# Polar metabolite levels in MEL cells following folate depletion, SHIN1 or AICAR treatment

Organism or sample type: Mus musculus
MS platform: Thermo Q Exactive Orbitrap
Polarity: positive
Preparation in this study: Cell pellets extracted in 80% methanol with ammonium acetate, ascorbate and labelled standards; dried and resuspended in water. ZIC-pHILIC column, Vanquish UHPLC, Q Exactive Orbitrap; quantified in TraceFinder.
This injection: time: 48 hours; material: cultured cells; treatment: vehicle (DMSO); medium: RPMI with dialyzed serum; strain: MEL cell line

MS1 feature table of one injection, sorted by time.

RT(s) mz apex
587 513.140 6.0e5
587 421.111 2.4e5
588 131.034 9.0e5
588 491.158 7.3e5
588 85.029 4.6e5
588 252.083 2.7e5
588 153.071 2.6e5
588 295.114 2.5e5
589 317.083 1.1e6
590 149.058 1.9e6
590 184.139 1.9e6
590 148.052 1.5e6
590 136.064 1.4e6
590 98.984 9.8e5
590 130.055 9.0e5
590 148.012 8.5e5
590 211.056 8.4e5
590 264.055 4.4e5
590 333.061 3.4e5
590 395.093 3.0e5
590 297.588 2.7e5
590 500.149 2.6e5
590 426.048 2.6e5
592 353.108 1.1e6
593 389.122 2.2e6
593 222.030 1.6e6
593 263.050 1.1e6
593 86.096 8.6e5
593 582.211 5.8e5
593 375.091 3.6e5
593 91.717 2.8e5
593 371.108 2.6e5
593 449.089 2.5e5
594 353.097 3.4e5
595 263.054 1.0e6
595 184.102 5.7e5
595 367.115 5.2e5
595 284.033 4.2e5
595 366.024 3.4e5
595 265.080 2.6e5
595 304.060 2.4e5
596 395.161 1.7e6
598 410.093 2.6e5
600 88.039 1.4e6
600 263.087 1.4e6
600 116.034 1.2e6
600 264.048 9.6e5
600 560.080 5.2e5
600 345.106 4.7e5
600 360.150 4.5e5
600 147.169 4.1e5
601 340.028 1.4e6
601 398.083 8.9e5
601 371.119 3.4e5
601 274.069 2.7e5
602 166.062 6.9e5
602 336.140 6.0e5
602 74.024 4.5e5
602 435.101 4.4e5
602 152.072 3.0e5
602 358.123 2.6e5
604 188.053 2.0e6
604 113.071 7.9e5
604 324.093 5.3e5
604 306.082 4.2e5
604 219.098 3.1e5
604 216.098 2.8e5
604 129.066 2.8e5
604 365.106 2.7e5
604 210.035 2.4e5
606 156.077 1.3e6
606 270.045 1.3e6
606 511.117 1.1e6
606 450.118 7.4e5
606 175.072 6.9e5
606 184.142 5.2e5
606 165.088 5.0e5
606 339.120 5.0e5
606 175.024 3.3e5
606 164.067 3.3e5
606 291.130 2.9e5
606 249.108 2.7e5
606 143.082 2.6e5
606 74.097 2.5e5
609 277.151 1.9e6
609 166.079 1.1e6
609 166.077 9.9e5
609 287.159 3.9e5
609 228.090 3.2e5
609 192.068 3.1e5
609 130.098 2.7e5
609 271.104 2.5e5
610 361.052 6.6e5
610 310.113 2.3e5
611 489.115 2.1e6
611 259.113 6.9e5
611 450.019 4.6e5
611 491.033 3.9e5
611 377.159 3.4e5
611 249.064 3.1e5
